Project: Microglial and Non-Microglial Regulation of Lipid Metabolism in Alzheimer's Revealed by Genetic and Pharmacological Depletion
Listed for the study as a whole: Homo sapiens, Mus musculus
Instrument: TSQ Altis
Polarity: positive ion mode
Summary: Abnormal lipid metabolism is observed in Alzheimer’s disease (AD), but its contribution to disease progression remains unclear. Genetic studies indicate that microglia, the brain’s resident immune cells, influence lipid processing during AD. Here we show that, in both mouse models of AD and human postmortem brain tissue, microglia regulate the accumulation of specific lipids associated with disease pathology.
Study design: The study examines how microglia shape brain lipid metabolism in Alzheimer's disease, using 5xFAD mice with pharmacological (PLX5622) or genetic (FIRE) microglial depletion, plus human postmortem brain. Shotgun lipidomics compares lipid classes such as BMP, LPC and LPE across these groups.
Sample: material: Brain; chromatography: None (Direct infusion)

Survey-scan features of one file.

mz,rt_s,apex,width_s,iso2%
909.7,307,2.5e5,6,-
939.9,307,2.4e5,276,-
961.1,307,2.3e5,7,-
662.7,308,3.3e5,14,-
861.6,308,3.0e5,7,-
988.2,308,2.8e5,15,-
851.0,308,2.6e5,6,-
914.2,308,2.4e5,6,-
619.3,309,3.2e5,17,-
666.6,309,3.2e5,32,-
851.9,309,2.9e5,12,-
611.4,309,2.9e5,10,-
950.5,309,2.7e5,29,-
942.2,309,2.5e5,8,-
610.2,309,2.5e5,9,-
706.1,309,2.2e5,10,-
936.2,309,2.2e5,6,-
981.0,309,1.8e5,5,-
885.5,310,3.3e5,14,-
974.3,310,2.4e5,6,-
860.3,311,2.9e5,4,-
877.9,311,2.7e5,16,-
613.7,311,2.6e5,15,-
838.1,311,3.5e5,3,-
604.0,311,3.0e5,6,-
866.7,311,3.0e5,9,-
976.3,311,2.8e5,290,-
910.0,311,2.7e5,14,-
863.9,311,2.2e5,10,-
622.2,312,3.7e5,23,-
871.5,312,3.6e5,16,-
603.0,312,3.5e5,36,-
704.0,312,3.4e5,36,-
876.3,312,3.4e5,42,-
604.6,312,3.4e5,18,-
668.6,312,3.0e5,17,-
687.0,312,3.0e5,23,-
627.6,312,3.0e5,275,-
650.0,312,2.9e5,18,-
895.8,312,2.9e5,259,-
